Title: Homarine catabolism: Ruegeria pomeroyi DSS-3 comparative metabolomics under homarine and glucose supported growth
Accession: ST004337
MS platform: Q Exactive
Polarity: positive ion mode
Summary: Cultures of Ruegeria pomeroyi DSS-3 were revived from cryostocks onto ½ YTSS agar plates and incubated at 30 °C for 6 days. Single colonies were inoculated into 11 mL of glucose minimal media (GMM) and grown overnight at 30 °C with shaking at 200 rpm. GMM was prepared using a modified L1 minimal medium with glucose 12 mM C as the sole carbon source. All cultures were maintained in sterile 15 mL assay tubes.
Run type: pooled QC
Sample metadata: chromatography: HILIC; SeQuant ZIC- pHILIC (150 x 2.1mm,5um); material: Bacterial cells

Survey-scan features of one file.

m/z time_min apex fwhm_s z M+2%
123.0443 0.06 6.2e4 5 - -
137.1326 0.06 3.6e4 5 - -
69.0707 0.07 1.6e5 4 - -
89.0603 0.07 1.4e5 4 - -
81.0706 0.07 1.1e5 6 - -
121.0651 0.07 9.8e4 4 - -
115.1121 0.07 8.5e4 4 - -
79.0549 0.07 8.1e4 4 - -
170.0271 0.07 7.8e4 6 - -
208.0428 0.07 6.8e4 5 - -
83.0498 0.07 6.7e4 4 - -
97.1017 0.07 6.1e4 5 - -
71.0863 0.07 6.0e4 4 - -
125.0235 0.07 5.9e4 4 - -
186.0222 0.07 5.9e4 4 - -
117.0914 0.07 5.8e4 5 - -
143.1431 0.07 5.7e4 4 - -
111.0445 0.07 5.5e4 4 - -
129.1276 0.07 5.0e4 4 - -
135.0807 0.07 4.9e4 5 - -
119.0859 0.07 4.8e4 5 - -
109.0652 0.07 3.8e4 6 - -
220.0510 0.07 3.4e4 5 - -
97.0653 0.09 1.4e5 7 - -
391.2844 0.09 1.3e5 7 1 -
127.0503 0.09 1.3e5 5 - -
113.0601 0.09 1.2e5 5 - -
128.0708 0.09 1.1e5 5 - -
90.0555 0.09 9.2e4 6 - -
236.0739 0.09 8.6e4 5 - -
88.0399 0.09 8.6e4 4 - -
128.0457 0.09 8.4e4 6 - -
70.0407 0.09 8.2e4 5 - -
127.0756 0.09 7.8e4 5 - -
226.0534 0.09 7.6e4 6 - -
129.0913 0.09 7.5e4 6 - -
113.0350 0.09 6.9e4 5 - -
130.0501 0.09 6.5e4 5 - -
230.0848 0.09 6.4e4 4 - -
109.1016 0.09 6.3e4 8 - -
153.1274 0.09 6.2e4 7 - -
111.0809 0.09 5.4e4 8 - -
94.0414 0.09 4.3e4 4 - -
108.0448 0.09 3.9e4 8 - -
228.1049 0.09 3.9e4 3 - -
153.0909 0.09 3.6e4 7 - -
137.0599 0.09 3.4e4 4 - -
151.1119 0.09 3.1e4 9 - -
69.0455 0.10 1.5e5 4 - -
95.0190 0.10 1.1e5 18 - -
115.0506 0.10 1.1e5 9 - -
103.0507 0.10 1.1e5 5 - -
101.0351 0.10 9.9e4 7 - -
138.9690 0.10 6.8e4 6 - -
125.0964 0.10 4.5e4 8 - -
169.0861 0.10 2.7e4 8 - -
70.0659 0.12 1.7e5 42 - -
154.0976 0.12 1.6e5 4 - -
117.0662 0.12 1.6e5 8 - -
115.0869 0.12 1.6e5 4 - -
152.0819 0.12 1.4e5 4 - -
142.0975 0.12 1.3e5 4 - -
168.1133 0.12 1.2e5 4 - -
103.0870 0.12 1.2e5 6 - -
139.0979 0.12 1.2e5 4 - -
127.0618 0.12 1.0e5 7 - -
89.0715 0.12 1.0e5 6 - -
143.0816 0.12 1.0e5 8 - -
156.0769 0.12 9.9e4 5 - -
141.0771 0.12 9.8e4 4 - -
109.0764 0.12 9.8e4 11 - -
141.1023 0.12 9.0e4 5 - -
98.0606 0.12 8.4e4 6 - -
139.0868 0.12 8.0e4 4 - -
151.0978 0.12 7.9e4 4 - -
155.0816 0.12 7.9e4 4 - -
96.0449 0.12 7.6e4 5 - -
170.0926 0.12 7.5e4 4 - -
113.0461 0.12 7.5e4 12 - -
112.0760 0.12 7.3e4 4 - -
157.0972 0.12 7.3e4 7 - -
163.0980 0.12 6.9e4 5 - -
144.0768 0.12 6.4e4 11 - -
110.0605 0.12 5.6e4 5 - -
117.1026 0.12 5.5e4 4 - -
137.0711 0.12 5.4e4 4 - -
144.0657 0.12 5.2e4 5 - -
136.9710 0.12 4.7e4 10 - -
142.0863 0.12 4.7e4 4 - -
160.0969 0.12 4.6e4 9 - -
86.0719 0.12 4.5e4 6 - -
182.0927 0.12 4.3e4 6 - -
140.0707 0.12 3.6e4 6 - -
60.0816 0.12 3.6e4 4 - -
134.0715 0.12 3.4e4 5 - -
130.0613 0.14 1.6e5 13 - -
116.0821 0.14 8.9e4 6 - -
131.0817 0.14 7.2e4 5 - -
76.0764 0.14 6.3e4 10 - -
257.1532 0.14 6.2e4 12 - -
132.0658 0.14 2.5e4 7 - -
520.3555 0.15 1.6e5 10 1 -
396.3951 0.15 6.0e4 6 - -
312.2295 0.15 3.6e4 6 - -
164.1365 0.15 2.2e4 62 - -
198.1854 0.15 2.2e4 64 - -
297.1921 0.17 3.0e4 9 - -
285.2003 0.20 5.9e4 18 - -
85.0515 0.20 2.1e4 58 - -
145.0721 0.20 1.8e4 35 - -
89.1079 0.22 6.0e4 41 - -
127.0726 0.22 4.6e4 13 - -
286.2125 0.22 2.7e4 34 - -
94.0657 0.23 1.7e5 24 1 -
107.9672 0.23 3.5e4 55 - -
121.0889 0.25 1.7e4 57 - -
133.0635 0.27 1.9e4 9 - -
136.0758 0.32 9.6e4 50 - -
708.5111 0.32 2.6e4 35 - -
130.0654 0.32 2.0e4 27 - -
165.0676 0.32 1.7e4 49 - -
136.0217 0.33 1.0e5 31 - -
107.0707 0.33 2.5e4 63 - -
60.0582 0.35 8.4e4 51 - -
184.8890 0.35 2.8e4 39 - -
162.9071 0.39 2.7e4 35 - -
115.0757 0.39 1.6e4 59 - -
134.0966 0.40 2.1e4 60 - -
104.0374 0.43 2.9e4 60 - -
189.1387 0.45 1.7e4 60 - -
148.1121 0.48 3.0e4 63 - -
91.0296 0.51 1.0e5 39 - -
150.0915 0.51 2.2e4 60 - -
133.0635 0.53 2.8e4 11 - -
165.1387 0.53 2.1e4 61 - -
94.0657 0.56 1.2e5 48 - -
275.1174 0.56 1.7e4 7 - -
168.9461 0.58 1.8e4 55 - -
163.0754 0.60 2.8e4 60 - -
133.0635 0.63 2.3e4 13 - -
78.9563 0.67 3.1e4 60 - -
169.0721 0.67 1.7e4 12 - -
105.0452 0.68 5.8e4 57 - -
256.0590 0.70 2.1e4 54 - -
204.1233 0.70 1.6e4 35 - -
150.0268 0.71 2.4e4 37 - -
229.1992 0.71 2.1e4 59 - -
319.0547 0.71 1.7e4 57 - -
475.2973 0.76 1.8e4 58 - -
165.1469 0.78 2.2e4 61 - -
156.1384 0.81 1.7e4 62 - -
212.0328 0.83 2.2e4 58 - -
438.3791 0.83 1.6e4 45 - -
244.2636 0.84 2.8e4 63 - -
122.5473 0.84 1.8e4 55 - -
193.0949 0.86 2.3e4 27 - -
140.0108 0.86 1.9e4 60 - -
133.0634 0.88 2.3e4 7 - -
275.1170 0.88 2.2e4 9 - -
199.1694 0.88 1.9e4 66 - -
294.2064 0.91 4.7e4 65 - -
127.0739 0.91 4.6e4 6 - -
367.0941 0.91 1.9e4 53 - -
148.0951 0.91 1.7e4 38 - -
537.1661 0.96 2.2e4 61 - -
316.1884 0.99 4.3e4 36 - -
127.0728 1.01 6.4e4 24 - -
211.1693 1.03 1.9e4 55 - -
177.0547 1.04 6.0e4 64 - -
193.1588 1.04 1.8e4 46 - -
155.0928 1.04 1.7e4 12 - -
313.1758 1.06 2.9e4 47 - -
190.0500 1.07 4.3e4 50 - -
84.0580 1.09 2.3e4 49 - -
445.1648 1.09 1.7e4 32 - -
234.1853 1.11 3.3e4 44 - -
122.0716 1.14 1.7e5 4 - -
110.0717 1.14 1.4e5 4 - -
124.0871 1.14 1.4e5 4 - -
140.0819 1.14 1.2e5 4 - -
151.0973 1.14 9.1e4 4 - -
154.0976 1.14 7.1e4 3 - -
220.1333 1.14 6.2e4 65 - -
126.1028 1.14 5.1e4 4 - -
152.0819 1.14 4.6e4 4 - -
129.1025 1.14 2.6e4 4 - -
139.0866 1.14 2.5e4 9 - -
139.0503 1.14 2.4e4 7 - -
217.1072 1.14 2.0e4 23 - -
420.3319 1.14 1.9e4 38 - -
96.0562 1.16 2.3e4 4 - -
154.0444 1.16 1.9e4 29 - -
174.1853 1.16 1.8e4 13 - -
792.5746 1.17 9.7e4 7 1 -
230.2479 1.17 7.0e4 65 - -
223.0966 1.17 6.6e4 51 - -
93.0408 1.17 5.8e4 65 - -
235.0806 1.17 3.9e4 41 - -
192.1749 1.17 2.6e4 63 - -
72.0815 1.19 1.4e5 42 - -
212.1435 1.19 6.0e4 11 - -
137.1155 1.19 5.4e4 64 - -
343.2955 1.19 5.1e4 65 - -
791.5915 1.20 1.3e5 12 - -
492.3241 1.20 5.8e4 66 - -
790.5891 1.22 1.6e5 9 - -
426.2155 1.22 1.3e5 7 - -
656.3492 1.23 1.6e5 6 - -
564.8098 1.23 1.5e5 13 - -
730.5321 1.23 1.4e5 8 - -
600.4306 1.23 1.3e5 9 - -
588.3135 1.23 1.2e5 18 - -
848.6304 1.23 1.2e5 7 - -
105.0744 1.23 1.0e5 42 - -
700.3750 1.23 9.9e4 7 - -
540.3738 1.23 8.8e4 12 - -
564.3904 1.23 8.2e4 8 - -
554.3885 1.23 8.2e4 8 - -
512.3443 1.23 8.0e4 12 - -
73.0404 1.25 1.7e5 30 - -
551.2707 1.25 1.7e5 16 - -
571.8147 1.25 1.7e5 13 - -
681.3444 1.25 1.6e5 9 - -
514.3588 1.25 1.6e5 10 - -
453.2379 1.25 1.5e5 9 - -
694.3274 1.25 1.4e5 9 - -
644.4575 1.25 1.1e5 6 - -
526.3587 1.25 8.7e4 7 - -
460.2538 1.25 8.7e4 8 - -
347.1705 1.25 6.6e4 8 - -
600.3219 1.26 1.6e5 14 - -
80.0501 1.26 1.3e5 22 - -
424.3053 1.26 1.1e5 10 - -
458.2533 1.26 1.1e5 16 - -
542.2804 1.26 8.7e4 18 - -
481.2474 1.26 8.7e4 22 - -
433.3318 1.26 8.4e4 6 - -
82.0532 1.26 5.9e4 69 - -
586.4150 1.28 1.4e5 8 - -
585.2955 1.28 1.4e5 18 - -
252.1659 1.28 1.3e5 13 - -
502.3846 1.28 1.3e5 13 - -
602.3012 1.28 1.1e5 8 - -
278.1856 1.28 1.0e5 6 - -
404.2820 1.28 1.0e5 25 - -
462.3236 1.28 9.5e4 7 - -
123.5353 1.28 8.0e4 9 - -
506.3496 1.30 1.6e5 13 - -
432.2749 1.30 9.6e4 17 - -
468.3168 1.31 1.7e5 15 - -
496.3477 1.31 1.5e5 12 - -
130.1592 1.31 1.5e5 72 - -
624.3143 1.31 1.4e5 13 - -
505.2391 1.31 7.9e4 7 - -
504.2419 1.31 6.5e4 5 - -
658.2907 1.33 1.4e5 18 - -
446.2921 1.33 1.3e5 15 - -
560.4273 1.33 1.1e5 11 - -
397.1466 1.33 9.4e4 16 - -
516.3740 1.33 8.1e4 16 - -
473.2647 1.34 1.7e5 18 - -
454.3012 1.36 1.4e5 15 - -
279.1589 1.36 1.1e5 10 - -
292.1906 1.36 1.1e5 12 - -
415.2111 1.36 1.0e5 24 - -
555.3128 1.36 8.6e4 11 - -
536.1646 1.36 8.1e4 9 - -
303.1954 1.37 1.3e5 21 - -
424.3265 1.37 1.2e5 19 - -
427.3090 1.37 1.1e5 18 - -
373.2388 1.37 6.8e4 6 - -
243.6847 1.39 1.7e5 19 - -
420.2232 1.39 1.7e5 16 - -
366.2850 1.39 1.4e5 30 - -
330.2069 1.39 1.1e5 16 - -
318.2064 1.39 1.1e5 15 - -
404.2065 1.39 1.1e5 9 - -
289.1763 1.39 1.1e5 20 - -
332.2218 1.39 1.0e5 23 - -
349.2051 1.39 9.5e4 10 - -
470.2239 1.39 8.5e4 8 - -
396.2005 1.39 7.0e4 8 - -
471.3358 1.40 7.9e4 5 - -
375.1652 1.40 7.2e4 20 - -
327.1584 1.40 6.5e4 5 - -
198.1489 1.40 5.6e4 8 - -
454.2282 1.40 5.6e4 7 - -
306.2056 1.40 4.6e4 8 - -
428.2858 1.42 1.1e5 18 - -
347.1699 1.42 8.5e4 16 - -
582.2754 1.42 6.1e4 11 - -
223.1693 1.42 5.8e4 19 - -
412.2544 1.42 5.7e4 11 - -
94.0456 1.42 5.6e4 11 - -
169.0860 1.42 5.5e4 6 - -
308.2065 1.43 1.7e5 17 - -
396.2594 1.43 1.2e5 20 - -
294.2062 1.43 1.2e5 25 - -
352.2115 1.43 1.1e5 16 - -
305.2111 1.43 9.8e4 24 - -
367.2521 1.43 9.3e4 12 - -
315.1591 1.43 9.0e4 21 - -
235.1692 1.43 8.3e4 15 - -
93.0408 1.43 6.5e4 5 - -
118.1229 1.43 5.5e4 10 - -
125.1075 1.43 4.6e4 8 - -
91.0296 1.45 1.6e5 45 - -
308.1339 1.45 1.2e5 11 - -
434.2209 1.45 1.2e5 13 - -
390.2656 1.45 1.1e5 16 - -
273.1848 1.45 9.6e4 17 - -
331.1901 1.45 9.5e4 10 - -
350.1962 1.45 9.4e4 14 - -
630.2963 1.45 9.3e4 9 - -
299.1641 1.45 8.8e4 24 - -
322.2375 1.45 8.0e4 19 - -
488.3430 1.45 7.3e4 13 - -
125.0824 1.45 6.9e4 9 - -
277.1797 1.45 6.8e4 15 - -
518.3532 1.45 6.7e4 5 - -
333.2057 1.45 6.2e4 16 - -
227.2004 1.45 6.0e4 15 - -
370.2223 1.45 6.0e4 8 - -
474.3274 1.45 5.7e4 11 - -
208.1695 1.45 4.9e4 5 - -
315.1958 1.47 1.1e5 14 - -
378.2124 1.47 1.1e5 20 - -
336.2169 1.47 1.1e5 12 - -
287.2005 1.47 1.0e5 11 - -
285.1848 1.47 9.6e4 23 - -
614.3000 1.47 9.0e4 15 - -
366.2280 1.47 8.5e4 19 - -
329.1744 1.47 8.3e4 17 - -
93.0219 1.47 6.7e4 64 - -
307.1890 1.47 6.4e4 15 - -
452.2653 1.47 6.3e4 15 - -
159.0652 1.47 6.2e4 9 - -
406.2076 1.47 6.1e4 10 - -
379.1710 1.47 5.9e4 7 - -
448.2708 1.47 5.5e4 9 - -
494.2593 1.47 5.5e4 5 - -
346.2392 1.47 5.4e4 6 - -
380.2279 1.47 5.3e4 11 - -
382.1707 1.48 1.7e5 9 - -
304.1472 1.48 1.4e5 15 - -
289.2009 1.48 1.4e5 20 - -
366.2017 1.48 1.1e5 17 - -
370.2799 1.48 8.4e4 19 - -
517.2937 1.48 7.5e4 7 - -
227.3462 1.48 7.1e4 7 - -
231.1225 1.48 5.8e4 19 - -
205.1225 1.48 5.8e4 6 - -
376.1970 1.48 5.5e4 15 - -
482.2238 1.48 5.4e4 7 - -
301.1797 1.50 1.6e5 8 - -
271.1692 1.50 1.3e5 18 - -
348.2167 1.50 1.2e5 23 - -
336.2018 1.50 1.2e5 14 - -
426.2332 1.50 1.1e5 19 - -
428.3221 1.50 9.0e4 20 - -
504.3374 1.50 8.7e4 15 - -
291.1438 1.50 8.7e4 15 - -
350.2320 1.50 8.3e4 19 - -
230.2116 1.50 7.8e4 19 - -
105.0451 1.50 7.7e4 27 - -
414.3058 1.50 7.3e4 16 - -
496.2936 1.50 6.6e4 13 - -
190.0500 1.51 1.4e5 16 - -
239.1279 1.51 1.3e5 15 - -
346.2224 1.51 1.3e5 16 - -
255.1588 1.51 1.3e5 9 - -
209.1537 1.51 8.5e4 25 - -
274.1650 1.51 8.2e4 15 - -
213.1485 1.51 7.8e4 18 - -
313.1433 1.51 7.4e4 32 - -
239.1642 1.51 7.3e4 10 - -
424.2175 1.51 7.2e4 9 - -
369.2675 1.51 6.4e4 13 - -
310.1646 1.51 6.1e4 7 - -
300.2170 1.51 5.8e4 16 - -
179.1260 1.51 5.1e4 9 - -
148.1122 1.51 4.9e4 4 - -
195.1381 1.53 1.3e5 13 - -
532.2604 1.53 1.2e5 10 - -
316.1896 1.53 9.2e4 30 - -
332.1863 1.53 8.9e4 22 - -
269.1538 1.53 8.7e4 18 - -
291.1953 1.53 8.5e4 18 - -
249.1850 1.53 7.9e4 15 - -
231.1591 1.53 7.8e4 12 - -
273.1483 1.53 7.2e4 18 - -
444.3167 1.53 7.2e4 16 - -
486.3276 1.53 7.1e4 13 - -
237.1486 1.53 6.4e4 8 - -
227.1640 1.53 6.3e4 17 - -
305.1746 1.53 6.3e4 14 - -
264.1806 1.53 6.1e4 16 - -
219.1743 1.53 5.5e4 7 - -
404.2447 1.53 5.4e4 5 - -
396.2233 1.54 1.6e5 17 - -
